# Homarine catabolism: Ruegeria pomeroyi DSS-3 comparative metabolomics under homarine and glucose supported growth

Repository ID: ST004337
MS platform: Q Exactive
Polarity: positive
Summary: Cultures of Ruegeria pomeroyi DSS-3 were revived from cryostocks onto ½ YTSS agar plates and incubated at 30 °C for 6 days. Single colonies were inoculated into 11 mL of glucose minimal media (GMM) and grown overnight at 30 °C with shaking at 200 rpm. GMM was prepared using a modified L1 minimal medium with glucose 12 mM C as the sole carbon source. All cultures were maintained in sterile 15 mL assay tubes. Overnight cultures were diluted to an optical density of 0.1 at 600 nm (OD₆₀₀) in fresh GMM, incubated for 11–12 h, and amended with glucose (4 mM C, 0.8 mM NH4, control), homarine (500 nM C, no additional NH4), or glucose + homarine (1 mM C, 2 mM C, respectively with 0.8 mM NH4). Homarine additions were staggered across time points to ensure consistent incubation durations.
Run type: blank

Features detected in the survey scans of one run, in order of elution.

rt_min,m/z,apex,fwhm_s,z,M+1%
7.67,138.0883,5.2e4,9,-,-
7.67,166.0499,3.8e4,65,-,-
7.67,66.0346,3.1e4,81,-,-
7.67,277.0953,2.9e4,10,-,-
7.67,143.1543,2.3e4,6,-,-
7.69,128.9536,1.5e5,83,-,-
7.69,62.9825,7.1e4,65,-,-
7.69,181.6460,5.5e4,13,-,-
7.69,112.1123,4.1e4,22,-,-
7.70,316.1882,9.7e4,142,-,-
7.70,235.0804,7.8e4,33,-,-
7.70,311.1185,7.1e4,13,-,-
7.70,94.0456,5.6e4,90,-,-
7.70,289.1365,3.3e4,16,-,-
7.70,104.0373,3.1e4,29,-,-
7.70,107.9671,2.8e4,7,-,-
7.72,162.0087,4.8e4,53,-,-
7.72,384.3580,4.1e4,10,-,-
7.72,188.0319,3.8e4,18,-,-
7.72,136.0216,3.2e4,86,-,-
7.72,233.9147,2.6e4,13,-,-
7.72,226.7749,2.3e4,7,-,-
7.73,60.0582,1.3e5,17,-,-
7.73,445.1648,4.4e4,54,-,-
7.73,144.9275,3.6e4,10,-,-
7.73,84.0580,2.7e4,31,-,-
7.73,189.0731,2.4e4,6,-,-
7.73,138.0549,2.1e4,12,-,-
7.75,356.8803,3.1e4,12,-,-
7.75,128.1070,2.5e4,14,-,-
7.75,123.8934,2.0e4,9,-,-
7.75,142.0862,2.0e4,10,-,-
7.76,216.0665,4.2e4,7,-,-
7.76,154.0862,3.8e4,17,-,-
7.76,179.1623,3.4e4,8,-,-
7.76,99.0921,2.7e4,7,-,-
7.78,125.1068,1.0e5,13,-,-
7.78,62.0730,8.6e4,13,-,-
7.78,82.0532,5.1e4,119,-,-
7.78,123.7417,3.7e4,11,-,-
7.78,146.0815,2.6e4,13,-,-
7.80,266.1000,2.5e4,14,-,-
7.80,65.0268,2.4e4,17,-,-
7.80,63.0809,2.3e4,11,-,-
7.81,78.9563,2.5e4,8,-,-
7.81,108.0559,2.4e4,7,-,-
7.81,332.1854,2.2e4,11,-,-
7.81,215.0880,1.6e4,13,-,-
7.83,120.1021,7.3e4,17,-,-
7.83,148.1121,3.2e4,42,-,-
7.83,87.0640,3.1e4,9,-,-
7.83,76.0764,3.1e4,24,-,-
7.83,277.0950,2.6e4,10,-,-
7.83,316.2845,2.5e4,14,-,-
7.83,193.1588,2.4e4,8,-,-
7.83,105.0679,2.2e4,14,-,-
7.84,234.1853,3.0e4,100,-,-
7.84,399.8907,1.9e4,7,-,-
7.86,139.0503,9.7e4,19,-,-
7.86,171.0279,5.8e4,11,-,-
7.86,212.1435,3.5e4,41,-,-
7.86,156.0511,3.3e4,10,-,-
7.86,339.2642,2.8e4,24,-,-
7.86,236.1352,2.2e4,8,-,-
7.86,186.1855,2.1e4,20,-,-
7.86,189.1234,2.1e4,12,-,-
7.88,196.0805,2.9e4,8,-,-
7.88,211.1078,2.4e4,12,-,-
7.88,173.1286,1.9e4,9,-,-
7.88,250.1777,1.8e4,6,-,-
7.89,335.9852,5.2e4,11,-,-
7.89,119.1199,2.6e4,15,-,-
7.89,397.2698,2.3e4,13,-,-
7.89,86.0970,2.2e4,12,-,-
7.91,235.9130,2.3e4,8,-,-
7.91,150.0913,2.2e4,9,-,-
7.91,170.1004,1.9e4,21,-,-
7.91,148.0393,1.8e4,33,-,-
7.91,162.1107,1.7e4,25,-,-
7.91,178.1299,1.6e4,9,-,-
7.92,141.0339,3.7e4,14,-,-
7.92,257.1499,2.3e4,7,-,-
7.92,60.0674,2.0e4,26,-,-
7.92,97.0653,1.8e4,92,-,-
7.92,343.1538,1.5e4,10,-,-
7.94,90.0667,1.1e5,12,-,-
7.94,147.0663,1.6e4,7,-,-
7.95,139.0503,1.3e5,11,-,-
7.95,155.1179,1.8e4,33,-,-
7.95,304.2845,1.6e4,4,-,-
7.97,143.0815,1.8e4,13,-,-
7.97,186.1125,1.7e4,66,-,-
7.98,188.1282,1.8e4,39,-,-
8.00,336.3259,3.2e4,62,-,-
8.02,183.1017,1.9e4,10,-,-
8.03,511.7489,2.9e4,24,-,-
8.05,315.8453,2.7e4,28,-,-
8.05,227.9803,1.7e4,42,-,-
8.05,615.6545,1.5e4,27,-,-
8.07,310.8899,3.2e4,19,-,-
8.07,506.7934,2.9e4,17,-,-
8.07,243.9581,1.6e4,22,-,-
8.08,116.9848,4.2e4,17,-,-
8.08,610.6995,2.9e4,21,-,-
8.08,601.7477,1.5e4,11,-,-
8.10,138.1365,1.2e5,20,-,-
8.10,513.7468,3.0e4,22,-,-
8.10,371.3268,1.5e4,48,-,-
8.12,93.1378,1.1e5,24,-,-
8.12,278.2023,1.6e4,36,-,-
8.13,605.7442,3.7e4,17,-,-
8.13,92.1315,3.3e4,12,-,-
8.13,603.7457,3.0e4,17,-,-
8.13,83.0861,2.5e4,39,-,-
8.13,355.3682,1.9e4,54,-,-
8.15,199.0376,1.1e5,33,-,-
8.15,137.1302,3.6e4,15,-,-
8.15,508.7916,3.1e4,19,-,-
8.15,612.6969,2.8e4,23,-,-
8.15,268.1128,2.7e4,19,-,-
8.15,608.7012,2.4e4,25,-,-
8.15,504.7949,2.0e4,20,-,-
8.15,510.7890,1.9e4,14,-,-
8.15,493.3268,1.6e4,42,-,-
8.17,312.8877,3.3e4,18,-,-
8.18,145.0720,3.5e4,13,-,-
8.18,607.7415,2.5e4,19,-,-
8.18,322.7986,1.7e4,18,-,-
8.18,509.7508,1.6e4,24,-,-
8.18,606.7029,1.5e4,13,-,-
8.20,114.9868,3.9e4,18,-,-
8.20,317.8432,2.7e4,26,-,-
8.20,515.7445,1.7e4,21,-,-
8.22,81.0453,9.6e4,18,-,-
8.22,117.1138,3.8e4,37,-,-
8.22,124.0759,1.9e4,12,-,-
8.22,225.9825,1.4e4,38,-,-
8.23,197.0397,1.0e5,32,-,-
8.25,185.0645,5.9e4,14,-,-
8.27,122.5473,1.8e4,10,-,-
8.27,246.1322,1.7e4,12,-,-
8.28,124.0871,1.6e5,4,-,-
8.28,85.0766,1.5e5,4,-,-
8.28,126.0664,1.5e5,4,-,-
8.28,103.0870,1.4e5,4,-,-
8.28,114.0665,1.4e5,4,-,-
8.28,99.0557,1.3e5,6,-,-
8.28,115.0869,1.2e5,4,-,-
8.28,128.0820,1.2e5,5,-,-
8.28,142.0801,1.2e5,4,-,-
8.28,113.0712,1.2e5,4,-,-
8.28,126.1027,1.1e5,7,-,-
8.28,84.0562,1.1e5,4,-,-
8.28,131.0816,1.0e5,8,-,-
8.28,154.0975,9.9e4,8,-,-
8.28,122.0715,9.9e4,4,-,-
8.28,151.0974,9.2e4,4,-,-
8.28,100.0510,8.9e4,4,-,-
8.28,91.0508,8.8e4,44,-,-
8.28,127.0867,8.8e4,4,-,-
8.28,156.0768,8.7e4,5,-,-
8.28,88.0511,8.7e4,4,-,-
8.28,169.1084,7.9e4,6,-,-
8.28,136.0870,7.4e4,6,-,-
8.28,145.0972,7.3e4,4,-,-
8.28,152.0818,6.1e4,5,-,-
8.28,127.0737,6.1e4,8,-,-
8.28,143.0814,5.4e4,5,-,-
8.28,132.0768,5.3e4,5,-,-
8.28,130.0612,5.1e4,4,-,-
8.28,129.1024,4.5e4,6,-,-
8.28,127.0616,4.2e4,6,-,-
8.28,195.0879,4.1e4,4,-,-
8.28,117.1025,4.1e4,5,-,-
8.28,149.0822,4.0e4,5,-,-
8.28,99.0921,3.8e4,5,-,-
8.28,105.0668,3.7e4,4,-,-
8.28,172.1090,3.0e4,9,-,-
8.28,108.0563,3.0e4,13,-,-
8.28,133.0609,2.9e4,16,-,-
8.28,199.1270,2.8e4,26,-,-
8.28,114.0553,2.5e4,11,-,-
8.28,150.1026,2.1e4,25,-,-
8.28,84.0450,2.1e4,19,-,-
8.28,161.0923,2.0e4,13,-,-
8.28,139.0866,1.9e4,21,-,-
8.28,120.0558,1.8e4,16,-,-
8.28,170.1288,1.8e4,26,-,-
8.28,135.0666,1.5e4,6,-,-
8.31,262.1436,1.7e4,44,-,-
8.33,126.0527,2.4e4,25,-,-
8.33,198.1125,1.9e4,35,-,-
8.34,139.0502,7.6e4,14,-,-
8.34,237.1962,1.5e4,11,-,-
8.36,60.0672,1.9e4,5,-,-
8.36,144.0656,1.4e4,18,-,-
8.40,126.1365,1.1e5,4,-,-
8.40,171.1380,2.1e4,96,-,-
8.40,138.0550,1.9e4,61,-,-
8.41,60.0582,1.1e5,17,-,-
8.41,130.0500,1.7e4,36,-,-
8.41,289.1758,1.6e4,34,-,-
8.41,434.9360,1.5e4,6,-,-
8.41,332.7094,1.5e4,13,-,-
8.43,140.0819,9.9e4,4,-,-
8.43,102.0666,9.1e4,4,-,-
8.43,85.1328,7.5e4,4,-,-
8.43,117.0662,6.4e4,4,-,-
8.43,115.0869,3.7e4,4,-,-
8.43,141.0770,3.4e4,10,-,-
8.43,131.0816,3.4e4,11,-,-
8.43,144.0768,2.4e4,4,-,-
8.43,103.0507,2.0e4,4,-,-
8.43,168.0768,1.4e4,4,-,-
8.45,140.8713,3.8e4,25,-,-
8.46,159.0765,4.6e4,20,-,-
8.46,342.2023,2.1e4,14,-,-
8.46,162.1277,1.6e4,49,-,-
8.48,138.0913,6.7e4,10,-,-
8.48,167.9219,4.3e4,24,-,-
8.48,165.9239,3.8e4,26,-,-
8.48,188.0318,2.0e4,30,-,-
8.48,60.0672,2.0e4,8,-,-
8.49,182.1177,1.5e4,39,-,-
8.51,335.9852,5.9e4,20,-,-
8.51,142.8693,4.7e4,21,-,-
8.51,141.0659,3.6e4,17,-,-
8.51,266.0999,2.5e4,16,-,-
8.51,120.0810,1.5e4,37,-,-
8.53,154.0975,4.5e4,5,-,-
8.53,142.0801,4.3e4,14,-,-
8.53,156.0769,3.3e4,10,-,-
8.53,105.0678,2.2e4,18,-,-
8.53,149.0823,2.1e4,11,-,-
8.53,164.0926,2.0e4,11,-,-
8.53,108.0564,2.0e4,18,-,-
8.53,250.1780,1.9e4,14,-,-
8.53,131.1180,1.7e4,11,-,-
8.53,147.0766,1.6e4,17,-,-
8.53,67.0298,1.4e4,46,-,-
8.54,474.8935,2.4e4,28,-,-
8.54,316.2846,1.8e4,25,-,-
8.54,233.9147,1.8e4,11,-,-
8.54,311.2328,1.5e4,40,-,-
8.56,139.0502,1.0e5,12,-,-
8.56,337.9829,5.7e4,19,-,-
8.56,106.0528,3.4e4,5,-,-
8.56,183.1857,2.3e4,48,-,-
8.56,144.9275,2.3e4,11,-,-
8.56,439.8912,2.1e4,19,-,-
8.56,356.8803,1.8e4,10,-,-
8.56,92.0712,1.5e4,21,-,-
8.57,261.1210,9.4e4,23,-,-
8.57,316.1883,5.9e4,17,1,18
8.57,236.0728,3.8e4,28,-,-
8.57,193.0949,2.4e4,22,-,-
8.57,128.1433,2.2e4,14,-,-
8.59,128.9536,7.0e4,11,-,-
8.59,141.0509,2.7e4,32,-,-
8.59,218.9365,2.1e4,14,-,-
8.59,60.0672,2.1e4,7,-,-
8.59,140.0374,1.9e4,24,-,-
8.59,216.0666,1.8e4,26,-,-
8.59,109.0814,1.5e4,7,-,-
8.61,400.8873,4.3e4,27,-,-
8.61,62.9825,3.5e4,15,-,-
8.61,166.0645,3.5e4,31,-,-
8.61,119.0835,2.7e4,17,-,-
8.61,288.2896,1.7e4,20,-,-
8.61,103.0507,1.6e4,10,-,-
8.61,174.1125,1.6e4,34,-,-
8.61,423.1828,1.6e4,31,-,-
8.61,186.1853,1.5e4,12,-,-
8.61,245.1496,1.5e4,7,-,-
8.62,182.0480,3.0e4,17,-,-
8.62,445.1647,2.5e4,23,-,-
8.62,199.1693,2.1e4,108,-,-
8.62,149.0598,1.9e4,51,-,-
8.64,120.0559,2.1e4,10,-,-
8.64,478.8646,1.9e4,21,-,-
8.65,250.0510,8.5e4,34,-,-
8.65,235.0805,3.9e4,32,-,-
8.65,278.9030,3.3e4,12,-,-
8.65,72.0451,2.3e4,9,-,-
8.65,199.1805,2.3e4,48,-,-
8.65,211.1077,1.8e4,21,-,-
8.65,140.1070,1.6e4,60,-,-
8.67,123.0405,1.5e5,61,1,12
8.67,139.0179,1.4e5,105,-,-
8.67,194.0135,2.6e4,17,-,-
8.67,299.1185,2.3e4,10,-,-
8.67,165.1387,1.7e4,45,-,-
8.67,152.1070,1.6e4,13,-,-
8.68,138.9688,7.4e4,48,-,-
8.68,136.9709,7.3e4,52,-,-
8.68,180.0444,5.4e4,56,-,-
8.68,166.0864,1.9e4,61,-,-
8.68,131.1653,1.7e4,17,-,-
8.68,131.0817,1.6e4,8,-,-
8.68,397.2695,1.5e4,22,-,-
8.68,217.0888,1.5e4,9,-,-
8.68,224.1645,1.5e4,49,-,-
8.68,186.2218,1.4e4,9,-,-
8.70,178.0330,4.0e4,14,-,-
8.70,106.0528,3.8e4,7,-,-
8.70,172.0968,3.5e4,81,-,-
8.70,140.9591,2.7e4,16,-,-
8.70,164.1364,2.4e4,34,-,-
8.70,420.3318,1.5e4,35,-,-
8.71,213.1070,7.1e4,13,-,-
8.71,97.9918,5.6e4,91,-,-
8.71,167.1631,3.4e4,15,-,-
8.71,259.1208,2.3e4,15,-,-
8.71,196.8652,1.9e4,18,-,-
8.73,309.1008,1.3e5,11,-,-
8.73,176.0390,8.0e4,15,-,-
8.73,313.1433,5.0e4,204,-,-
8.73,128.1434,3.5e4,10,-,-
8.73,133.0761,2.0e4,87,-,-
8.73,111.0808,2.0e4,32,-,-
8.73,204.1139,1.8e4,23,-,-
8.73,98.9193,1.7e4,13,-,-
8.73,165.1468,1.6e4,31,-,-
8.74,138.0276,1.6e5,16,-,-
8.74,79.1254,3.8e4,27,-,-
8.74,388.1235,3.1e4,11,-,-
8.74,351.9911,2.6e4,15,-,-
8.74,228.1432,2.3e4,11,-,-
8.74,176.0327,2.3e4,15,-,-
8.74,60.0672,2.3e4,7,-,-
8.74,352.2593,1.8e4,24,-,-
8.74,166.0462,1.7e4,19,-,-
8.74,216.0953,1.5e4,29,-,-
8.76,125.1304,1.2e5,26,-,-
8.76,127.0728,1.1e5,57,-,-
8.76,127.1400,9.5e4,24,-,-
8.76,195.0082,4.5e4,16,-,-
8.76,198.1489,4.0e4,96,-,-
8.76,294.0324,3.8e4,16,-,-
8.76,162.0762,3.3e4,14,-,-
8.76,138.9065,2.7e4,16,-,-
8.76,214.9918,2.1e4,7,-,-
8.76,234.9945,2.0e4,6,-,-
8.76,173.1285,2.0e4,43,-,-
8.76,175.1482,1.9e4,18,-,-
8.76,144.1383,1.8e4,69,-,-
8.76,366.1414,1.8e4,12,-,-
8.76,192.0130,1.7e4,7,-,-
8.76,124.0410,1.5e4,8,-,-
8.76,311.2326,1.4e4,4,-,-
8.78,154.0510,1.6e5,16,-,-
8.78,82.9455,6.4e4,22,-,-
8.78,216.1068,5.1e4,16,-,-
8.78,96.9223,4.7e4,19,-,-
8.78,143.1543,4.0e4,47,-,-
8.78,347.0566,2.9e4,9,-,-
8.78,131.1562,1.8e4,15,-,-
8.78,639.1762,1.8e4,4,-,-
8.78,121.0762,1.8e4,41,-,-
8.78,262.1437,1.6e4,19,-,-
8.78,205.9932,1.5e4,11,-,-
8.79,60.0582,1.4e5,39,-,-
8.79,199.0181,7.7e4,12,-,-
8.79,156.0380,7.1e4,16,-,-
8.79,152.0566,5.8e4,17,-,-
8.79,81.1350,2.9e4,27,-,-
8.79,148.0344,2.5e4,17,-,-
8.79,188.1281,1.9e4,24,-,-
8.79,330.0861,1.7e4,8,-,-
8.81,200.1120,1.0e5,18,-,-
8.81,113.0326,6.5e4,16,-,-
8.81,88.1126,5.2e4,6,-,-
8.81,349.9941,3.4e4,14,-,-
8.81,280.1832,3.2e4,11,-,-
8.81,308.0095,1.8e4,14,-,-
8.81,219.0660,1.8e4,13,-,-
8.81,224.0998,1.6e4,21,-,-
8.81,503.1237,1.6e4,6,-,-
8.81,297.1919,1.6e4,5,-,-
8.82,117.1138,7.4e4,18,-,-
8.82,196.0806,4.1e4,20,-,-
8.82,720.9797,2.7e4,6,-,-
8.82,180.1019,2.0e4,47,-,-
8.82,360.1806,1.4e4,30,-,-
8.84,292.0356,9.5e4,17,1,14
8.84,138.0913,7.6e4,59,-,-
8.84,119.0836,2.5e4,21,-,-
8.84,332.1853,1.9e4,7,-,-
8.84,343.1539,1.5e4,65,-,-
8.84,371.3267,1.5e4,7,-,-
8.85,339.3452,1.1e5,111,1,14
8.85,128.1434,4.0e4,6,-,-
8.85,244.1908,3.0e4,46,-,-
8.85,197.1283,1.5e4,18,-,-
8.87,153.0903,6.8e4,20,-,-
8.87,279.1591,3.5e4,41,1,32
8.87,407.9526,1.9e4,12,-,-
8.87,126.0529,1.8e4,11,-,-
8.87,243.0603,1.6e4,7,-,-
8.87,724.9749,1.6e4,10,-,-
